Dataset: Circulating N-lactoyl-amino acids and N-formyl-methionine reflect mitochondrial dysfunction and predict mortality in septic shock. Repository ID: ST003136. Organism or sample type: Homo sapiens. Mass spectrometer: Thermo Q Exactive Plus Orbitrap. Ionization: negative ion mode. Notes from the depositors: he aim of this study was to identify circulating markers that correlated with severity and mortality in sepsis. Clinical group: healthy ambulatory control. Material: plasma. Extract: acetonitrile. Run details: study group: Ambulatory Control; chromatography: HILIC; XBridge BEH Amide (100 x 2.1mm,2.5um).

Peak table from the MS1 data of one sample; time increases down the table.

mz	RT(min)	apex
79.957	3.71	6.3e5
145.014	3.71	6.2e5
214.077	3.71	6.2e5
151.007	3.71	6.2e5
158.082	3.71	5.0e5
273.008	3.71	5.0e5
224.057	3.71	4.7e5
189.004	3.71	4.6e5
159.030	3.71	4.6e5
188.093	3.71	4.6e5
74.025	3.71	4.2e5
132.055	3.71	3.4e5
481.244	3.71	3.3e5
255.160	3.71	3.2e5
152.002	3.71	3.1e5
439.080	3.71	3.1e5
125.991	3.71	3.0e5
225.077	3.71	2.9e5
129.037	3.71	2.8e5
172.062	3.71	2.7e5
217.035	3.71	2.6e5
183.139	3.71	2.4e5
210.033	3.71	2.3e5
278.113	3.71	2.3e5
123.056	3.71	2.2e5
275.094	3.71	2.2e5
279.233	3.71	2.2e5
208.062	3.71	2.1e5
127.015	3.71	2.0e5
254.040	3.71	2.0e5
222.077	3.71	2.0e5
251.021	3.71	1.9e5
177.040	3.71	1.9e5
112.040	3.71	1.7e5
228.043	3.71	1.6e5
615.103	3.71	1.6e5
186.114	3.71	1.5e5
257.040	3.71	1.5e5
211.098	3.71	1.5e5
175.025	3.71	1.3e5
134.013	3.71	1.2e5
157.062	3.71	1.0e5
328.998	3.71	1.0e5
157.051	3.71	8.4e4
253.043	3.71	8.4e4
121.033	3.71	8.0e4
156.030	3.71	7.9e4
431.228	3.71	7.5e4
173.046	3.71	6.8e4
185.082	3.71	6.6e4
123.020	3.71	6.3e4
99.046	3.71	5.0e4
124.040	3.71	4.9e4
338.174	3.71	4.8e4
303.233	3.71	4.7e4
140.035	3.71	3.8e4
180.034	3.73	4.0e5
144.030	3.73	3.8e5
195.033	3.73	3.5e5
197.068	3.73	3.0e5
253.083	3.73	2.7e5
281.249	3.73	1.8e5
288.010	3.73	1.4e5
234.081	3.73	1.2e5
143.071	3.73	1.1e5
92.975	3.73	1.1e5
139.051	3.73	1.1e5
110.025	3.73	9.8e4
332.017	3.73	9.7e4
159.103	3.73	8.5e4
450.177	3.73	8.2e4
122.025	3.73	7.9e4
187.061	3.73	7.5e4
171.103	3.73	7.5e4
155.046	3.73	7.0e4
266.039	3.73	6.6e4
406.976	3.73	6.5e4
253.218	3.73	6.1e4
241.218	3.73	5.3e4
138.056	3.73	4.6e4
250.039	3.73	4.6e4
127.040	3.73	3.7e4
314.056	3.75	5.6e5
330.919	3.75	5.1e5
252.942	3.75	4.8e5
115.040	3.75	4.5e5
158.046	3.75	3.5e5
267.035	3.75	2.2e5
139.007	3.75	2.0e5
254.939	3.75	2.0e5
234.931	3.75	1.3e5
329.923	3.75	1.3e5
303.012	3.75	1.1e5
253.942	3.75	1.0e5
629.118	3.75	9.6e4
184.062	3.75	9.0e4
278.938	3.75	8.7e4
356.916	3.75	6.4e4
361.151	3.75	5.8e4
236.928	3.75	5.8e4
